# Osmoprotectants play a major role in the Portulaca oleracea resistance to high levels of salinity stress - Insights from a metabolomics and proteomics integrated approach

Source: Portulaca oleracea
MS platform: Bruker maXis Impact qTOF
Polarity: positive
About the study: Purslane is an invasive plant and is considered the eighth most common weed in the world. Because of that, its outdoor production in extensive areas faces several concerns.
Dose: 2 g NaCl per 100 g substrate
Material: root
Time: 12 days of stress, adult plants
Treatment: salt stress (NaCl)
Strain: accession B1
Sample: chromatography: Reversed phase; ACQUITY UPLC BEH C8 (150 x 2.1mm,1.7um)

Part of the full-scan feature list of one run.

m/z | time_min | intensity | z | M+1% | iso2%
301.1 | 3.79 | 1.7e3 | - | - | -
926.2 | 3.79 | 8.8e2 | - | - | -
654.3 | 3.79 | 8.4e2 | - | - | -
295.3 | 3.81 | 1.1e3 | - | - | -
778.2 | 3.81 | 1.0e3 | - | - | -
430.9 | 3.81 | 1.3e3 | - | - | -
371.3 | 3.82 | 2.6e3 | - | - | -
393.3 | 3.82 | 1.7e3 | - | - | -
378.9 | 3.82 | 9.1e2 | - | - | -
327.2 | 3.83 | 1.3e3 | - | - | -
907.5 | 3.83 | 1.3e3 | - | - | -
394.3 | 3.83 | 8.8e2 | - | - | -
955.2 | 3.83 | 8.5e2 | - | - | -
1012.7 | 3.85 | 8.3e2 | - | - | -
719.9 | 3.85 | 8.2e2 | - | - | -
301.1 | 3.86 | 1.6e3 | - | - | -
908.5 | 3.86 | 1.1e3 | 1 | 67 | -
681.5 | 3.86 | 9.7e2 | - | - | -
803.6 | 3.87 | 9.3e2 | - | - | -
295.3 | 3.88 | 9.1e2 | - | - | -
307.2 | 3.89 | 2.3e3 | - | - | -
286.1 | 3.89 | 1.3e3 | - | - | -
523.9 | 3.89 | 1.0e3 | - | - | -
324.2 | 3.89 | 8.6e2 | - | - | -
431.2 | 3.90 | 9.7e2 | - | - | -
323.2 | 3.91 | 2.6e3 | - | - | -
362.9 | 3.91 | 1.3e3 | - | - | -
489.4 | 3.91 | 9.2e2 | - | - | -
331.9 | 3.91 | 9.1e2 | - | - | -
432.4 | 3.92 | 2.2e3 | - | - | -
777.9 | 3.92 | 9.4e2 | - | - | -
896.6 | 3.92 | 9.4e2 | - | - | -
372.9 | 3.93 | 9.4e2 | - | - | -
468.4 | 3.94 | 8.7e2 | - | - | -
758.9 | 3.94 | 8.5e2 | - | - | -
371.3 | 3.95 | 2.5e3 | - | - | -
1013.2 | 3.95 | 9.0e2 | - | - | -
954.7 | 3.95 | 8.4e2 | - | - | -
285.0 | 3.96 | 2.0e3 | - | - | -
301.1 | 3.96 | 1.7e3 | - | - | -
700.5 | 3.96 | 9.1e2 | - | - | -
452.4 | 3.96 | 1.8e3 | 1 | 49 | -
839.1 | 3.96 | 1.1e3 | - | - | -
816.6 | 3.96 | 9.1e2 | - | - | -
430.9 | 3.97 | 9.8e2 | - | - | -
867.6 | 3.97 | 9.4e2 | - | - | -
739.2 | 3.98 | 9.4e2 | - | - | -
307.2 | 3.99 | 2.2e3 | - | - | -
817.7 | 3.99 | 1.4e3 | - | - | -
424.4 | 3.99 | 9.4e2 | - | - | -
875.0 | 3.99 | 8.4e2 | - | - | -
470.3 | 4.00 | 1.5e3 | - | - | -
773.6 | 4.00 | 1.2e3 | - | - | -
286.1 | 4.00 | 1.1e3 | - | - | -
664.5 | 4.00 | 9.3e2 | - | - | -
371.3 | 4.01 | 1.9e3 | - | - | -
700.8 | 4.01 | 9.4e2 | - | - | -
362.9 | 4.01 | 1.3e3 | - | - | -
377.3 | 4.01 | 8.5e2 | - | - | -
637.5 | 4.02 | 2.3e3 | - | - | -
817.7 | 4.02 | 1.7e3 | - | - | -
327.2 | 4.02 | 1.7e3 | - | - | -
810.1 | 4.02 | 8.8e2 | - | - | -
734.6 | 4.03 | 2.5e3 | - | - | -
654.4 | 4.03 | 1.4e3 | - | - | -
772.6 | 4.04 | 2.4e3 | - | - | -
301.1 | 4.04 | 1.7e3 | - | - | -
362.9 | 4.05 | 1.6e3 | - | - | -
441.4 | 4.05 | 8.7e2 | - | - | -
797.9 | 4.06 | 1.1e3 | - | - | -
840.6 | 4.06 | 1.0e3 | - | - | -
735.6 | 4.06 | 1.5e3 | - | - | -
286.1 | 4.06 | 1.3e3 | - | - | -
897.1 | 4.06 | 9.8e2 | - | - | -
482.4 | 4.07 | 1.2e3 | - | - | -
756.6 | 4.07 | 8.3e2 | - | - | -
1522.0 | 4.07 | 8.3e2 | - | - | -
623.0 | 4.07 | 8.3e2 | - | - | -
817.3 | 4.07 | 8.3e2 | - | - | -
294.9 | 4.08 | 2.7e3 | - | - | -
817.7 | 4.08 | 1.7e3 | 1 | 40 | -
839.1 | 4.08 | 1.0e3 | - | - | -
854.6 | 4.08 | 1.0e3 | - | - | -
868.1 | 4.09 | 9.4e2 | - | - | -
894.3 | 4.09 | 8.2e2 | - | - | -
307.0 | 4.10 | 2.2e3 | - | - | -
718.5 | 4.10 | 1.5e3 | - | - | -
286.1 | 4.10 | 1.0e3 | - | - | -
594.4 | 4.10 | 8.9e2 | - | - | -
440.9 | 4.10 | 8.2e2 | - | - | -
855.6 | 4.11 | 1.0e3 | - | - | -
476.4 | 4.11 | 1.0e3 | - | - | -
1042.2 | 4.11 | 9.8e2 | - | - | -
471.4 | 4.11 | 8.6e2 | - | - | -
475.4 | 4.11 | 1.8e3 | - | - | -
327.1 | 4.11 | 1.6e3 | - | - | -
925.7 | 4.11 | 8.9e2 | - | - | -
816.8 | 4.12 | 1.9e3 | - | - | -
509.8 | 4.12 | 9.8e2 | - | - | -
468.4 | 4.12 | 9.2e2 | - | - | -
301.1 | 4.13 | 2.0e3 | - | - | -
497.4 | 4.13 | 1.2e3 | - | - | -
955.2 | 4.13 | 1.0e3 | - | - | -
783.6 | 4.13 | 9.4e2 | - | - | -
315.1 | 4.14 | 9.6e2 | - | - | -
377.3 | 4.14 | 9.1e2 | - | - | -
371.3 | 4.15 | 2.3e3 | - | - | -
362.9 | 4.15 | 1.5e3 | - | - | -
896.6 | 4.15 | 1.0e3 | - | - | -
467.3 | 4.15 | 1.0e3 | - | - | -
323.1 | 4.16 | 2.7e3 | - | - | -
762.6 | 4.16 | 2.2e3 | - | - | -
984.2 | 4.16 | 1.0e3 | - | - | -
445.4 | 4.16 | 2.3e3 | - | - | -
471.4 | 4.16 | 1.4e3 | - | - | -
430.9 | 4.16 | 9.4e2 | - | - | -
527.3 | 4.17 | 1.7e3 | 1 | 36 | -
1012.7 | 4.17 | 1.0e3 | - | - | -
353.3 | 4.17 | 9.6e2 | - | - | -
493.4 | 4.18 | 1.6e3 | - | - | -
720.2 | 4.18 | 9.9e2 | - | - | -
471.4 | 4.19 | 1.3e3 | - | - | -
525.3 | 4.19 | 1.2e3 | - | - | -
509.4 | 4.19 | 1.1e3 | - | - | -
307.2 | 4.20 | 2.5e3 | - | - | -
323.1 | 4.20 | 2.4e3 | - | - | -
758.9 | 4.20 | 1.1e3 | - | - | -
324.2 | 4.20 | 9.0e2 | - | - | -
662.1 | 4.20 | 8.3e2 | - | - | -
310.9 | 4.21 | 1.9e3 | - | - | -
451.5 | 4.21 | 1.3e3 | - | - | -
354.3 | 4.21 | 1.0e3 | - | - | -
378.9 | 4.21 | 9.6e2 | - | - | -
537.5 | 4.22 | 1.7e3 | - | - | -
438.4 | 4.22 | 9.8e2 | - | - | -
468.5 | 4.24 | 1.3e3 | - | - | -
490.9 | 4.24 | 9.8e2 | - | - | -
285.0 | 4.25 | 1.8e3 | - | - | -
700.8 | 4.25 | 1.1e3 | - | - | -
1013.7 | 4.25 | 8.9e2 | - | - | -
781.1 | 4.25 | 8.5e2 | - | - | -
465.5 | 4.26 | 1.5e3 | - | - | -
430.9 | 4.26 | 8.6e2 | - | - | -
362.9 | 4.26 | 1.4e3 | - | - | -
553.5 | 4.26 | 8.7e2 | - | - | -
327.2 | 4.27 | 1.6e3 | - | - | -
926.2 | 4.27 | 1.1e3 | - | - | -
642.8 | 4.27 | 9.7e2 | - | - | -
323.1 | 4.28 | 2.4e3 | - | - | -
452.4 | 4.28 | 8.9e2 | - | - | -
331.9 | 4.29 | 9.1e2 | - | - | -
407.3 | 4.29 | 8.3e2 | - | - | -
461.4 | 4.30 | 9.3e2 | - | - | -
433.3 | 4.30 | 8.9e2 | - | - | -
327.2 | 4.31 | 1.6e3 | - | - | -
295.3 | 4.31 | 9.1e2 | - | - | -
468.5 | 4.31 | 1.3e3 | - | - | -
286.1 | 4.31 | 1.3e3 | - | - | -
809.6 | 4.31 | 9.8e2 | - | - | -
307.2 | 4.32 | 2.1e3 | - | - | -
285.0 | 4.32 | 2.1e3 | - | - | -
377.3 | 4.33 | 1.0e3 | - | - | -
378.9 | 4.33 | 9.6e2 | - | - | -
301.1 | 4.35 | 1.9e3 | - | - | -
523.4 | 4.35 | 1.6e3 | - | - | -
925.7 | 4.35 | 8.2e2 | - | - | -
983.7 | 4.36 | 8.6e2 | - | - | -
470.5 | 4.36 | 1.7e3 | - | - | -
491.4 | 4.36 | 1.7e3 | - | - | -
745.6 | 4.36 | 8.5e2 | - | - | -
293.2 | 4.37 | 1.7e3 | - | - | -
362.9 | 4.37 | 1.7e3 | - | - | -
738.6 | 4.37 | 1.2e3 | - | - | -
406.3 | 4.37 | 9.2e2 | - | - | -
797.2 | 4.37 | 8.8e2 | - | - | -
475.4 | 4.38 | 1.2e3 | - | - | -
486.3 | 4.38 | 1.1e3 | - | - | -
430.9 | 4.38 | 8.8e2 | - | - | -
744.6 | 4.39 | 1.4e3 | - | - | -
751.5 | 4.39 | 1.2e3 | - | - | -
307.2 | 4.40 | 2.1e3 | - | - | -
836.3 | 4.40 | 1.1e3 | - | - | -
810.1 | 4.40 | 8.4e2 | - | - | -
363.3 | 4.41 | 1.0e3 | - | - | -
896.6 | 4.41 | 8.8e2 | - | - | -
359.3 | 4.41 | 8.5e2 | - | - | -
471.4 | 4.41 | 1.6e3 | - | - | -
494.4 | 4.41 | 1.2e3 | - | - | -
301.1 | 4.42 | 1.8e3 | - | - | -
468.5 | 4.42 | 8.7e2 | - | - | -
315.2 | 4.43 | 1.1e3 | - | - | -
739.9 | 4.43 | 1.0e3 | - | - | -
286.1 | 4.44 | 1.5e3 | - | - | -
685.4 | 4.44 | 1.1e3 | - | - | -
327.2 | 4.45 | 1.8e3 | - | - | -
472.5 | 4.45 | 1.1e3 | - | - | -
301.1 | 4.46 | 1.5e3 | - | - | -
307.2 | 4.47 | 2.6e3 | - | - | -
294.9 | 4.48 | 2.6e3 | 1 | 30 | -
926.2 | 4.48 | 8.6e2 | - | - | -
391.3 | 4.49 | 1.2e3 | - | - | -
839.1 | 4.49 | 9.9e2 | - | - | -
867.6 | 4.49 | 9.7e2 | - | - | -
780.6 | 4.49 | 9.5e2 | - | - | -
371.3 | 4.50 | 2.4e3 | - | - | -
471.4 | 4.50 | 1.8e3 | 1 | 40 | -
509.4 | 4.50 | 1.5e3 | - | - | -
808.6 | 4.50 | 1.1e3 | - | - | -
453.8 | 4.50 | 1.1e3 | - | - | -
897.1 | 4.50 | 9.8e2 | - | - | -
453.5 | 4.51 | 2.0e3 | - | - | -
437.5 | 4.51 | 1.4e3 | - | - | -
489.8 | 4.51 | 1.2e3 | - | - | -
468.4 | 4.51 | 1.1e3 | - | - | -
955.2 | 4.51 | 9.2e2 | - | - | -
914.0 | 4.51 | 8.8e2 | - | - | -
431.2 | 4.51 | 9.8e2 | - | - | -
297.2 | 4.51 | 8.4e2 | - | - | -
413.3 | 4.51 | 8.4e2 | - | - | -
301.1 | 4.52 | 1.3e3 | - | - | -
313.2 | 4.52 | 8.4e2 | - | - | -
523.9 | 4.53 | 1.1e3 | - | - | -
666.5 | 4.53 | 1.1e3 | - | - | -
495.8 | 4.53 | 9.5e2 | - | - | -
371.3 | 4.54 | 2.1e3 | - | - | -
758.2 | 4.54 | 9.4e2 | - | - | -
654.3 | 4.54 | 9.0e2 | - | - | -
852.7 | 4.55 | 1.1e3 | - | - | -
781.1 | 4.55 | 9.9e2 | - | - | -
897.1 | 4.55 | 9.8e2 | - | - | -
700.5 | 4.55 | 8.8e2 | - | - | -
301.1 | 4.56 | 1.5e3 | - | - | -
327.2 | 4.56 | 1.5e3 | - | - | -
830.7 | 4.56 | 1.2e3 | - | - | -
810.1 | 4.56 | 1.0e3 | - | - | -
306.9 | 4.56 | 9.9e2 | - | - | -
1071.8 | 4.56 | 9.3e2 | - | - | -
440.9 | 4.57 | 1.1e3 | - | - | -
430.9 | 4.58 | 1.0e3 | - | - | -
359.3 | 4.58 | 8.4e2 | - | - | -
1070.8 | 4.59 | 1.1e3 | - | - | -
286.1 | 4.59 | 1.0e3 | - | - | -
301.1 | 4.60 | 1.4e3 | - | - | -
313.2 | 4.60 | 8.6e2 | - | - | -
499.3 | 4.60 | 8.3e2 | - | - | -
371.3 | 4.61 | 2.3e3 | - | - | -
310.9 | 4.61 | 1.9e3 | - | - | -
700.8 | 4.61 | 1.0e3 | - | - | -
722.5 | 4.61 | 8.8e2 | - | - | -
294.9 | 4.61 | 2.6e3 | - | - | -
327.2 | 4.61 | 2.0e3 | - | - | -
461.4 | 4.61 | 1.2e3 | - | - | -
307.2 | 4.62 | 2.1e3 | - | - | -
856.0 | 4.62 | 9.0e2 | - | - | -
537.5 | 4.63 | 1.2e3 | - | - | -
299.9 | 4.63 | 1.0e3 | - | - | -
642.5 | 4.63 | 9.9e2 | - | - | -
635.5 | 4.64 | 2.2e3 | - | - | -
720.5 | 4.64 | 9.0e2 | - | - | -
984.7 | 4.64 | 8.6e2 | - | - | -
661.8 | 4.64 | 8.5e2 | - | - | -
591.5 | 4.65 | 1.2e3 | - | - | -
353.3 | 4.65 | 9.0e2 | - | - | -
617.5 | 4.66 | 9.9e2 | - | - | -
337.3 | 4.66 | 9.6e2 | - | - | -
739.9 | 4.66 | 9.5e2 | - | - | -
720.2 | 4.66 | 9.2e2 | - | - | -
301.1 | 4.66 | 1.3e3 | - | - | -
1042.2 | 4.66 | 1.0e3 | - | - | -
313.2 | 4.66 | 8.8e2 | - | - | -
797.9 | 4.66 | 8.5e2 | - | - | -
323.1 | 4.67 | 2.7e3 | - | - | -
285.0 | 4.67 | 1.8e3 | - | - | -
286.1 | 4.67 | 1.4e3 | - | - | -
816.9 | 4.68 | 1.5e3 | - | - | -
362.9 | 4.68 | 1.4e3 | - | - | -
681.2 | 4.68 | 1.1e3 | - | - | -
954.7 | 4.68 | 1.1e3 | 1 | 73 | -
642.8 | 4.69 | 8.8e2 | - | - | -
1522.0 | 4.70 | 9.6e2 | - | - | -
641.5 | 4.70 | 9.2e2 | - | - | -
797.6 | 4.71 | 1.5e3 | - | - | -
868.1 | 4.71 | 1.1e3 | - | - | -
371.3 | 4.71 | 2.5e3 | - | - | -
294.9 | 4.71 | 2.4e3 | - | - | -
301.1 | 4.71 | 2.1e3 | - | - | -
430.9 | 4.71 | 1.2e3 | - | - | -
286.1 | 4.73 | 1.2e3 | - | - | -
362.9 | 4.74 | 1.2e3 | - | - | -
1012.7 | 4.74 | 9.7e2 | - | - | -
983.7 | 4.74 | 9.5e2 | - | - | -
797.2 | 4.75 | 8.2e2 | - | - | -
617.5 | 4.76 | 1.6e3 | - | - | -
505.9 | 4.76 | 1.4e3 | 1 | 51 | -
331.9 | 4.76 | 8.8e2 | - | - | -
492.9 | 4.76 | 8.4e2 | - | - | -
327.2 | 4.76 | 1.5e3 | - | - | -
430.9 | 4.76 | 1.2e3 | - | - | -
372.9 | 4.76 | 8.2e2 | - | - | -
301.1 | 4.77 | 1.8e3 | - | - | -
550.6 | 4.77 | 1.0e3 | - | - | -
603.6 | 4.77 | 8.7e2 | - | - | -
397.3 | 4.78 | 2.2e3 | - | - | -
412.4 | 4.78 | 1.1e3 | - | - | -
719.9 | 4.78 | 1.0e3 | - | - | -
523.9 | 4.78 | 8.8e2 | - | - | -
752.0 | 4.79 | 9.1e2 | - | - | -
604.8 | 4.79 | 8.4e2 | - | - | -
838.6 | 4.79 | 8.4e2 | - | - | -
926.2 | 4.79 | 8.2e2 | - | - | -
327.2 | 4.80 | 1.1e3 | - | - | -
856.0 | 4.80 | 9.2e2 | - | - | -
359.3 | 4.80 | 9.2e2 | - | - | -
486.3 | 4.80 | 9.2e2 | - | - | -
362.9 | 4.80 | 1.5e3 | - | - | -
925.7 | 4.80 | 1.2e3 | 1 | 70 | -
323.1 | 4.81 | 2.5e3 | - | - | -
722.5 | 4.81 | 8.7e2 | - | - | -
496.4 | 4.81 | 8.5e2 | - | - | -
835.9 | 4.82 | 8.7e2 | - | - | -
307.2 | 4.83 | 2.6e3 | - | - | -
897.6 | 4.83 | 9.0e2 | - | - | -
398.4 | 4.83 | 9.0e2 | - | - | -
433.3 | 4.83 | 8.7e2 | - | - | -
301.2 | 4.84 | 1.3e3 | - | - | -
362.9 | 4.85 | 1.2e3 | - | - | -
378.9 | 4.85 | 1.1e3 | - | - | -
509.8 | 4.85 | 8.6e2 | - | - | -
327.2 | 4.86 | 1.7e3 | - | - | -
308.2 | 4.86 | 9.2e2 | - | - | -
739.9 | 4.86 | 8.5e2 | - | - | -
285.0 | 4.87 | 2.1e3 | - | - | -
836.3 | 4.87 | 1.2e3 | - | - | -
955.2 | 4.87 | 9.8e2 | - | - | -
894.3 | 4.87 | 8.8e2 | - | - | -
307.2 | 4.88 | 2.2e3 | - | - | -
471.8 | 4.88 | 2.1e3 | - | - | -
431.2 | 4.88 | 8.9e2 | - | - | -
301.1 | 4.89 | 1.7e3 | - | - | -
739.5 | 4.89 | 1.5e3 | - | - | -
955.7 | 4.89 | 9.2e2 | - | - | -
362.9 | 4.90 | 1.4e3 | - | - | -
797.2 | 4.90 | 9.8e2 | - | - | -
372.3 | 4.91 | 9.8e2 | - | - | -
323.1 | 4.92 | 2.6e3 | - | - | -
758.9 | 4.92 | 1.2e3 | - | - | -
295.3 | 4.92 | 8.4e2 | - | - | -
780.6 | 4.94 | 9.5e2 | - | - | -
549.4 | 4.94 | 9.5e2 | - | - | -
307.2 | 4.95 | 2.4e3 | - | - | -
764.0 | 4.95 | 1.5e3 | - | - | -
952.5 | 4.95 | 1.1e3 | - | - | -
836.6 | 4.95 | 9.0e2 | - | - | -
739.2 | 4.95 | 8.4e2 | - | - | -
495.8 | 4.95 | 8.4e2 | - | - | -
483.3 | 4.95 | 8.2e2 | - | - | -
921.6 | 4.95 | 2.6e3 | 1 | 40 | -
396.4 | 4.95 | 1.4e3 | - | - | -
778.6 | 4.95 | 9.3e2 | - | - | -
1041.7 | 4.95 | 8.7e2 | - | - | -
763.3 | 4.96 | 1.2e3 | 1 | 61 | -
897.1 | 4.96 | 1.1e3 | - | - | -
816.6 | 4.96 | 9.0e2 | 1 | 78 | -
882.6 | 4.96 | 9.0e2 | - | - | -
430.9 | 4.96 | 9.0e2 | - | - | -
868.6 | 4.96 | 8.6e2 | - | - | -
294.9 | 4.97 | 2.5e3 | - | - | -
766.6 | 4.97 | 2.0e3 | - | - | -
763.1 | 4.97 | 1.1e3 | 1 | 66 | -
362.9 | 4.97 | 1.1e3 | - | - | -
354.3 | 4.97 | 1.0e3 | - | - | -
800.6 | 4.98 | 1.6e3 | - | - | -
896.6 | 4.98 | 9.8e2 | - | - | -
781.1 | 4.98 | 8.8e2 | - | - | -
381.3 | 4.99 | 1.8e3 | 1 | 42 | -
936.5 | 4.99 | 1.1e3 | - | - | -
846.7 | 5.00 | 1.2e3 | - | - | -
1100.8 | 5.00 | 9.0e2 | - | - | -
868.7 | 5.00 | 1.6e3 | 1 | 63 | -
682.6 | 5.00 | 1.1e3 | - | - | -
904.5 | 5.00 | 1.1e3 | - | - | -
642.8 | 5.00 | 8.8e2 | - | - | -
571.4 | 5.00 | 8.7e2 | - | - | -
451.3 | 5.02 | 9.0e2 | - | - | -
371.3 | 5.03 | 2.6e3 | - | - | -
327.2 | 5.03 | 1.6e3 | - | - | -
764.1 | 5.03 | 9.4e2 | - | - | -
1042.2 | 5.03 | 8.2e2 | - | - | -
698.6 | 5.04 | 1.5e3 | - | - | -
422.3 | 5.04 | 9.5e2 | - | - | -
623.5 | 5.04 | 8.6e2 | - | - | -
883.6 | 5.05 | 1.1e3 | - | - | -
430.9 | 5.05 | 9.5e2 | - | - | -
739.9 | 5.05 | 8.7e2 | - | - | -
301.1 | 5.05 | 2.0e3 | - | - | -
469.5 | 5.05 | 1.2e3 | - | - | -
388.3 | 5.05 | 1.2e3 | - | - | -
362.9 | 5.05 | 1.0e3 | - | - | -
423.4 | 5.05 | 8.4e2 | - | - | -
896.6 | 5.05 | 8.4e2 | - | - | -
